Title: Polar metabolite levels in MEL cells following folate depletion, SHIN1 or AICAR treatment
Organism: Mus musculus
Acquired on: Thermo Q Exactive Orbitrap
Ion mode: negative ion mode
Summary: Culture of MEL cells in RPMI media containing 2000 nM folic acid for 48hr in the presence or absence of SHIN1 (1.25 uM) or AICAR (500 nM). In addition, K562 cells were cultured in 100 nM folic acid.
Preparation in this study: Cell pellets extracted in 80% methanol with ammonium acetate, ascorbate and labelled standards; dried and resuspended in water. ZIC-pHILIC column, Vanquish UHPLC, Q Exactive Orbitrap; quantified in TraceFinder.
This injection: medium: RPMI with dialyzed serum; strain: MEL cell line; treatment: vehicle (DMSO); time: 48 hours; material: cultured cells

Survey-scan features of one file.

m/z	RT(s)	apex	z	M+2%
95.980	15	2.5e5	-	-
96.977	15	1.8e5	-	-
96.977	26	1.7e5	-	-
95.980	29	2.4e5	-	-
76.970	31	3.2e5	-	-
105.019	35	2.4e5	-	-
116.928	41	4.4e5	-	-
96.977	41	1.7e5	-	-
116.959	43	1.5e5	-	-
94.993	43	7.1e4	-	-
105.019	46	2.5e5	-	-
232.924	50	1.9e5	-	-
95.980	52	2.5e5	-	-
116.959	52	1.5e5	-	-
75.009	53	1.7e5	-	-
105.019	68	2.6e5	-	-
76.970	70	3.4e5	-	-
122.967	77	1.1e5	-	-
116.928	89	3.3e5	-	-
116.959	92	1.5e5	-	-
95.980	97	2.7e5	-	-
865.506	98	6.0e5	1	-
745.504	98	5.7e5	1	-
793.505	98	3.5e5	1	-
791.490	98	2.5e5	1	-
465.304	98	2.3e5	1	-
771.521	98	2.3e5	1	-
719.489	98	2.1e5	1	-
907.537	98	2.0e5	1	-
797.536	98	1.6e5	1	-
817.505	98	1.6e5	1	-
769.505	98	9.6e4	1	-
580.363	98	9.2e4	2	-
843.522	98	8.7e4	1	-
141.923	98	8.6e4	-	-
861.553	100	7.6e5	1	-
887.567	100	7.2e5	1	-
945.358	100	6.5e5	1	21
834.529	100	6.3e5	1	-
808.515	100	5.7e5	1	-
909.552	100	5.6e5	1	-
760.518	100	5.3e5	1	-
911.567	100	4.5e5	1	24
782.501	100	4.3e5	1	-
833.520	100	4.2e5	-	-
786.533	100	3.9e5	1	41
758.501	100	3.9e5	1	-
806.501	100	3.7e5	1	-
810.532	100	3.7e5	1	-
859.537	100	3.6e5	1	-
832.515	100	3.6e5	-	-
473.282	100	3.3e5	1	-
784.517	100	3.2e5	1	-
857.522	100	2.2e5	1	-
403.753	100	1.4e5	2	-
812.547	100	1.4e5	1	-
463.264	100	1.2e5	2	-
416.760	100	1.1e5	2	-
780.485	100	9.2e4	1	-
415.752	100	8.9e4	2	-
391.753	100	8.0e4	2	-
567.356	100	7.8e4	2	-
873.553	100	7.2e4	1	-
581.370	100	6.6e4	2	-
732.484	101	4.3e5	1	14
881.522	101	2.3e5	1	-
365.737	101	1.1e5	2	-
449.248	101	1.1e5	2	-
378.745	101	1.1e5	2	-
462.256	101	9.8e4	2	-
392.761	101	9.8e4	2	-
390.745	101	7.2e4	-	-
402.745	101	6.6e4	2	-
365.342	103	2.9e5	1	-
367.358	103	2.0e5	1	-
379.753	103	2.0e5	2	-
736.495	103	1.7e5	1	-
697.293	103	1.6e5	1	-
684.265	103	1.5e5	-	-
712.296	103	1.2e5	1	-
713.012	103	1.1e5	-	-
404.760	103	9.7e4	-	-
800.992	103	7.4e4	-	-
393.374	103	7.2e4	-	-
425.257	103	7.1e4	-	-
656.232	103	7.1e4	-	-
339.200	104	5.8e5	1	-
764.522	104	5.2e5	1	-
738.512	104	4.1e5	1	28
762.512	104	3.0e5	1	-
337.205	104	2.1e5	-	-
421.226	104	2.0e5	1	-
842.559	104	1.8e5	1	-
441.252	104	1.7e5	1	-
722.515	104	1.5e5	1	-
804.542	104	1.1e5	-	-
339.327	104	1.1e5	-	-
776.553	104	9.7e4	-	-
311.295	104	6.7e4	-	-
353.200	105	5.4e5	1	-
